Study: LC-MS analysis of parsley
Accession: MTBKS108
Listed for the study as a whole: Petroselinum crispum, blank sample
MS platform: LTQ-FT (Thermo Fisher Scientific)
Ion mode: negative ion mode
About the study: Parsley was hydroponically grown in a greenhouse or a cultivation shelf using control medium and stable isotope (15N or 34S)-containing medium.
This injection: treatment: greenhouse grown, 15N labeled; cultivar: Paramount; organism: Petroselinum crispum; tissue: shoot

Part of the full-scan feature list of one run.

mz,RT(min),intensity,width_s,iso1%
853.3714,41.80,3.9e4,34,38
923.4130,41.80,2.0e4,12,55
951.3339,41.80,1.8e4,12,56
1035.4484,41.83,3.3e4,14,46
639.2512,41.83,2.8e4,14,27
935.3760,41.83,2.2e4,16,50
857.3092,41.83,2.1e4,20,55
463.1253,41.83,1.9e4,16,24
469.1355,41.83,1.9e4,18,-
505.1488,41.86,3.7e4,26,25
629.2090,41.86,3.6e4,16,31
653.3027,41.86,3.2e4,16,31
723.3655,41.86,2.6e4,12,-
863.3193,41.86,2.2e4,26,-
777.2820,41.86,1.9e4,14,35
473.1668,41.89,1.0e5,14,21
785.3446,41.89,8.4e4,14,37
337.0932,41.89,7.3e4,21,19
377.1820,41.89,3.2e4,16,14
423.1301,41.89,2.9e4,23,20
545.2246,41.89,2.8e4,16,-
579.1935,41.89,2.0e4,14,-
515.1774,41.89,2.0e4,12,26
467.2139,41.89,1.8e4,12,-
683.2555,41.92,8.6e4,14,33
569.2243,41.92,7.9e4,12,20
819.3292,41.92,3.1e4,12,44
361.1661,41.92,2.2e4,12,-
819.3661,41.92,1.9e4,12,43
737.3236,41.96,6.1e4,12,33
499.2400,41.96,2.6e4,16,-
645.2040,41.96,2.1e4,16,39
453.2345,41.96,2.1e4,12,-
895.3242,41.96,2.0e4,12,48
581.5799,41.96,2.0e4,16,-
691.3182,41.96,1.9e4,14,38
787.2673,41.96,1.7e4,18,39
511.2400,42.00,9.7e4,18,23
465.2346,42.00,5.5e4,16,24
761.3238,42.00,4.3e4,18,37
1025.3128,42.00,2.5e4,14,50
393.1769,42.03,7.5e4,16,18
681.1672,42.03,4.7e4,16,28
521.2242,42.03,2.9e4,14,30
765.2824,42.03,2.3e4,14,39
837.3403,42.03,2.2e4,12,42
581.5907,42.03,2.1e4,29,-
491.1774,42.07,4.6e4,16,23
445.1720,42.07,3.4e4,14,23
669.2613,42.07,2.8e4,14,37
369.1195,42.07,2.2e4,19,-
981.2516,42.07,2.1e4,14,60
413.1093,42.07,2.1e4,21,24
593.2817,42.07,1.9e4,31,33
715.2455,42.07,1.8e4,16,40
833.3079,42.09,7.4e4,16,41
489.2378,42.09,5.4e4,12,-
785.2508,42.09,4.4e4,17,35
655.1516,42.09,3.8e4,14,30
431.1927,42.09,3.4e4,17,22
515.2713,42.09,3.3e4,16,20
589.2505,42.09,2.7e4,17,25
172.3879,42.09,2.7e4,10,-
809.2876,42.09,2.0e4,19,41
891.3503,42.09,1.8e4,23,55
565.2505,42.13,5.5e4,24,31
547.1263,42.13,2.4e4,14,-
519.2451,42.13,2.2e4,27,27
385.1508,42.13,2.2e4,21,-
567.2086,42.13,1.8e4,16,31
979.3660,42.16,5.7e4,12,45
835.3246,42.16,3.2e4,19,-
969.4179,42.16,3.1e4,14,41
258.5810,42.16,1.8e4,20,-
399.0936,42.16,1.8e4,22,-
375.1664,42.20,4.2e4,11,20
172.3879,42.20,3.0e4,11,-
258.5783,42.20,1.8e4,20,-
593.2089,42.23,7.8e4,17,27
549.2193,42.23,5.3e4,17,20
981.3820,42.23,5.1e4,13,37
971.4336,42.23,3.8e4,13,44
543.2087,42.23,2.5e4,15,31
433.2084,42.23,2.4e4,17,30
879.3869,42.27,5.4e4,17,40
585.1596,42.27,2.3e4,19,32
973.4506,42.27,1.7e4,13,-
545.2245,42.30,9.5e4,14,26
381.1922,42.30,3.7e4,17,23
861.4345,42.30,3.4e4,17,42
373.1870,42.30,3.3e4,8,-
797.3448,42.30,3.2e4,10,47
493.1930,42.34,7.8e4,12,20
469.1356,42.34,7.3e4,10,22
881.4028,42.34,4.2e4,10,36
371.1715,42.34,2.3e4,38,-
1035.4491,42.34,2.2e4,15,-
795.3293,42.34,1.7e4,14,36
423.1301,42.37,6.8e4,13,16
651.2504,42.37,4.4e4,15,27
793.3142,42.37,2.2e4,13,-
841.3145,42.37,2.0e4,15,-
535.1827,42.37,2.0e4,13,-
749.3604,42.37,1.7e4,13,32
657.2766,42.40,6.5e4,11,32
709.1627,42.40,4.7e4,15,35
108.3652,42.40,3.8e4,6,34
613.2143,42.40,3.0e4,13,27
641.3034,42.44,5.2e4,41,28
871.3245,42.44,4.0e4,15,28
819.2932,42.44,3.7e4,13,50
499.2401,42.44,2.9e4,11,-
581.5780,42.44,2.3e4,15,-
453.2346,42.44,2.3e4,13,-
707.2929,42.44,2.0e4,13,-
649.9974,42.44,2.0e4,15,-
843.2578,42.44,1.9e4,15,39
659.2199,42.48,9.9e4,15,32
325.5969,42.48,9.1e4,7,-
373.1872,42.48,7.3e4,11,-
877.3717,42.48,5.9e4,17,49
1035.2626,42.48,5.4e4,11,49
501.1623,42.48,4.2e4,22,23
893.3090,42.48,4.1e4,13,42
781.2202,42.48,4.0e4,17,41
199.0644,42.48,3.9e4,13,-
419.1931,42.48,3.1e4,24,-
392.6441,42.48,2.8e4,11,-
581.6093,42.48,2.7e4,24,-
785.2644,42.48,2.3e4,13,-
298.5919,42.48,2.2e4,13,-
477.1409,42.48,2.1e4,15,-
298.5953,42.48,2.1e4,13,-
650.0345,42.48,2.1e4,19,-
765.3180,42.48,1.9e4,29,48
690.6620,42.48,1.8e4,11,-
652.1762,42.52,5.1e4,20,32
1015.3682,42.52,4.6e4,13,47
713.3038,42.52,4.0e4,18,32
713.3607,42.52,3.4e4,34,-
307.7693,42.52,3.2e4,9,-
261.7683,42.52,3.2e4,9,-
461.6424,42.52,2.4e4,9,-
1195.3753,42.52,2.3e4,11,60
526.2159,42.52,2.3e4,19,-
392.6502,42.52,2.3e4,11,-
613.9229,42.52,2.1e4,19,-
597.1699,42.52,2.1e4,13,-
461.6508,42.52,2.0e4,9,-
651.1771,42.55,9.7e4,23,63
861.2836,42.55,6.0e4,18,45
959.3411,42.55,4.5e4,18,46
581.5898,42.55,4.1e4,11,-
417.1774,42.55,4.0e4,28,22
650.0104,42.55,3.7e4,15,-
835.3622,42.55,3.7e4,18,39
1107.3221,42.55,2.8e4,16,57
629.1923,42.55,2.8e4,18,-
690.6397,42.55,2.6e4,29,-
1023.2629,42.55,2.6e4,18,81
552.5110,42.55,2.3e4,11,-
777.3195,42.55,1.8e4,18,49
327.0979,42.59,9.4e4,23,14
845.3469,42.59,9.1e4,14,47
923.3203,42.59,8.1e4,16,47
247.7642,42.59,6.8e4,14,24
1069.3797,42.59,6.5e4,16,50
815.2631,42.59,4.8e4,16,41
371.6391,42.59,4.5e4,16,28
371.6443,42.59,3.9e4,16,30
863.4303,42.59,3.6e4,18,39
633.2413,42.59,3.3e4,22,30
867.2216,42.59,2.2e4,14,32
761.2525,42.59,2.2e4,14,-
643.2251,42.59,2.2e4,41,45
1021.3204,42.59,2.1e4,29,55
303.0912,42.59,1.9e4,25,-
1007.3625,42.59,1.7e4,14,53
977.2951,42.62,9.3e4,18,53
743.2563,42.62,3.6e4,18,39
162.8016,42.62,3.5e4,18,-
130.2415,42.62,3.2e4,14,-
162.8006,42.62,3.0e4,18,-
217.7372,42.62,2.5e4,14,-
673.1761,42.62,2.1e4,23,-
545.1886,42.62,2.0e4,37,-
751.3042,42.62,2.0e4,26,-
326.6005,42.62,1.8e4,14,-
1031.2133,42.62,1.8e4,16,-
325.0878,42.66,3.9e4,27,24
581.6000,42.66,3.9e4,18,-
526.2104,42.66,3.7e4,14,-
1051.2962,42.66,3.7e4,18,45
650.0232,42.66,3.4e4,18,-
480.4537,42.66,2.6e4,14,-
805.3151,42.66,2.5e4,20,34
690.6486,42.66,2.5e4,18,-
736.6900,42.66,2.5e4,14,-
721.2933,42.66,2.5e4,25,40
651.2184,42.66,2.2e4,18,34
552.5210,42.66,2.2e4,21,-
1105.0210,42.66,1.9e4,31,-
442.0186,42.66,1.8e4,14,-
685.3298,42.66,1.8e4,12,-
850.0211,42.66,1.7e4,24,-
841.2421,42.70,9.6e4,14,35
857.2734,42.70,8.1e4,14,40
515.1415,42.70,4.9e4,16,25
427.1980,42.70,3.3e4,16,-
891.2578,42.70,2.7e4,14,38
969.3264,42.70,2.5e4,14,52
704.1053,42.70,2.0e4,23,55
841.2063,42.70,2.0e4,12,39
783.3122,42.74,5.5e4,14,32
833.3095,42.74,4.8e4,14,28
949.2991,42.74,4.4e4,14,47
757.2570,42.74,4.0e4,33,38
861.2107,42.74,3.8e4,14,46
843.2942,42.74,2.9e4,14,45
859.3616,42.74,2.6e4,12,46
471.1881,42.74,2.5e4,20,-
779.3138,42.74,2.3e4,11,46
457.2117,42.78,7.4e4,15,19
883.2879,42.78,7.2e4,15,40
531.1728,42.78,4.9e4,16,25
871.2517,42.78,3.9e4,24,-
965.2577,42.78,3.0e4,11,40
565.1575,42.78,2.4e4,16,-
873.2734,42.78,1.8e4,36,68
919.3101,42.82,6.9e4,24,45
861.4130,42.82,5.3e4,18,45
897.2308,42.82,4.2e4,15,47
719.2776,42.82,4.1e4,13,39
767.2774,42.82,2.7e4,12,39
455.1695,42.82,2.2e4,15,-
619.2251,42.82,2.1e4,14,-
829.3242,42.82,2.0e4,10,-
697.2352,42.85,6.6e4,14,32
663.1934,42.85,5.3e4,14,31
557.1883,42.85,3.7e4,15,-
547.1676,42.85,2.9e4,17,21
981.3574,42.85,2.2e4,12,59
827.2042,42.89,2.6e4,12,34
183.0880,42.89,2.2e4,10,-
526.1933,42.89,2.1e4,24,-
393.1771,42.89,2.1e4,16,-
581.5803,42.89,2.0e4,17,-
872.2551,42.89,1.8e4,24,-
715.2463,42.89,1.8e4,14,36
650.0018,42.89,1.8e4,12,-
549.2196,42.92,8.9e4,18,23
337.0933,42.92,7.3e4,18,15
875.3921,42.92,4.3e4,12,44
341.1245,42.92,3.9e4,8,17
841.3506,42.92,3.9e4,10,43
441.1770,42.92,3.3e4,16,-
667.2248,42.92,2.4e4,14,41
857.1997,42.92,2.3e4,12,37
1097.4656,42.92,2.3e4,10,69
1049.4091,42.92,2.2e4,10,49
1005.3093,42.95,5.0e4,14,41
655.2549,42.95,3.9e4,16,34
581.5887,42.95,2.1e4,14,-
1173.2960,42.95,1.7e4,12,58
533.2641,42.98,7.9e4,12,18
783.2356,42.98,6.7e4,12,34
1039.2942,42.98,4.0e4,12,68
753.2254,42.98,2.5e4,14,40
345.1559,42.98,2.5e4,14,-
1107.3191,42.98,2.0e4,16,55
526.2015,42.98,1.9e4,12,-
387.1300,42.98,1.9e4,14,-
137.0328,42.98,1.8e4,18,-
957.2515,43.02,6.4e4,14,43
749.1939,43.02,4.5e4,16,42
613.2142,43.02,4.4e4,16,28
341.1246,43.02,4.1e4,8,17
833.3451,43.02,3.3e4,18,42
649.2353,43.02,2.6e4,14,28
559.2978,43.02,2.5e4,12,19
1055.4185,43.02,1.8e4,18,48
979.3093,43.02,1.7e4,10,49
1007.3612,43.05,3.3e4,18,52
581.6031,43.05,2.5e4,12,-
480.4577,43.05,1.7e4,12,-
593.2819,43.09,3.9e4,22,25
1093.2319,43.09,2.7e4,16,59
663.2877,43.09,2.4e4,18,-
803.3340,43.09,1.8e4,16,47
809.2880,43.09,1.7e4,36,42
735.2269,43.12,4.9e4,10,-
1101.3226,43.12,2.8e4,10,56
581.6191,43.12,2.3e4,14,-
690.2252,43.12,2.0e4,10,-
457.1568,43.12,1.8e4,12,-
1013.4803,43.15,1.0e5,10,43
973.4489,43.15,4.7e4,15,45
1069.3042,43.15,3.8e4,12,58
405.1770,43.15,2.4e4,15,-
1137.2949,43.15,2.4e4,18,56
955.2720,43.15,2.2e4,15,52
517.1202,43.15,2.0e4,19,22
873.3407,43.15,1.9e4,12,41
1143.3422,43.15,1.8e4,17,63
1095.4860,43.19,4.0e4,13,57
182.4160,43.19,3.6e4,13,-
771.1990,43.19,2.8e4,23,45
273.6230,43.19,2.2e4,13,-
617.2092,43.19,2.1e4,17,40
273.6202,43.19,2.0e4,13,-
629.2454,43.19,1.8e4,17,45
451.1825,43.19,1.8e4,19,-
526.1973,43.19,1.7e4,11,-
543.1724,43.22,8.5e4,15,22
435.1301,43.22,2.5e4,14,-
1005.3827,43.22,1.8e4,15,50
881.4027,43.26,2.3e4,16,51
650.0184,43.26,1.8e4,13,-
507.1992,43.26,1.8e4,19,-
613.9103,43.26,1.8e4,31,-
969.4188,43.30,6.6e4,18,47
591.2661,43.30,6.0e4,26,27
169.0719,43.30,2.8e4,21,18
753.1841,43.30,2.1e4,12,45
651.2508,43.33,2.8e4,14,29
497.1669,43.33,2.1e4,14,25
535.1827,43.33,1.9e4,12,-
689.2217,43.36,5.8e4,12,33
735.2270,43.36,4.7e4,12,33
517.1569,43.36,3.1e4,20,19
931.2881,43.36,2.6e4,12,38
529.1570,43.36,2.3e4,20,23
613.9251,43.36,2.0e4,17,-
1001.2789,43.36,1.9e4,12,41
1051.3881,43.39,8.3e4,13,54
847.3252,43.39,6.5e4,13,38
341.1245,43.39,3.9e4,7,-
526.2196,43.39,2.5e4,11,-
581.6096,43.39,2.4e4,15,-
650.0306,43.39,2.1e4,38,-
377.1820,43.39,2.0e4,18,-
1097.3926,43.39,2.0e4,15,49
736.7008,43.39,1.8e4,18,-
545.1884,43.42,8.5e4,15,19
547.2040,43.42,7.6e4,26,24
1027.4029,43.42,6.6e4,13,49
1011.4603,43.42,3.0e4,26,47
925.3932,43.42,1.8e4,11,40
905.3094,43.45,9.4e4,13,41
383.1352,43.45,7.6e4,15,19
1093.4347,43.45,6.7e4,11,57
1179.3634,43.45,5.7e4,11,47
282.5997,43.45,3.0e4,15,23
282.5967,43.45,3.0e4,17,23
1069.4505,43.45,2.5e4,11,58
347.1715,43.45,2.4e4,15,-
196.3958,43.45,2.3e4,13,-
463.1826,43.48,6.5e4,17,22
889.3718,43.48,5.9e4,13,45
975.2994,43.48,5.6e4,13,39
188.4006,43.48,5.2e4,15,19
341.1247,43.48,4.2e4,10,20
581.6168,43.48,2.8e4,13,-
913.3728,43.48,2.6e4,13,56
783.2356,43.48,2.6e4,15,32
825.2106,43.48,2.6e4,19,45
526.2256,43.48,2.5e4,11,-
650.0405,43.48,2.2e4,10,-
480.4676,43.48,1.9e4,19,-
983.3594,43.48,1.8e4,13,-
433.2084,43.52,2.8e4,16,23
349.1873,43.52,2.4e4,18,-
395.1928,43.52,1.9e4,15,-
475.2191,43.52,1.9e4,21,-
581.5844,43.52,1.7e4,15,-
733.2115,43.55,9.3e4,12,33
977.2573,43.55,3.7e4,12,52
989.3297,43.58,4.6e4,12,45
1059.3196,43.58,3.2e4,19,43
443.1927,43.58,3.1e4,14,20
711.1781,43.58,2.3e4,14,34
335.1715,43.58,2.0e4,16,-
695.2276,43.61,6.3e4,12,33
156.3804,43.61,4.4e4,8,-
855.2575,43.61,2.8e4,14,41
973.3919,43.61,2.3e4,14,49
863.3198,43.61,1.9e4,14,44
655.2552,43.65,4.8e4,14,35
619.1881,43.65,3.6e4,15,25
526.2108,43.65,2.0e4,22,-
650.0205,43.65,1.7e4,35,-
861.3481,43.65,1.7e4,14,51
581.1881,43.65,1.7e4,17,-
397.2083,43.68,7.3e4,17,16
843.3239,43.68,7.2e4,15,45
931.3454,43.68,4.8e4,17,40
991.3448,43.68,4.2e4,13,44
639.1569,43.68,3.5e4,15,26
355.0861,43.68,2.9e4,19,19
1061.3353,43.68,2.2e4,15,44
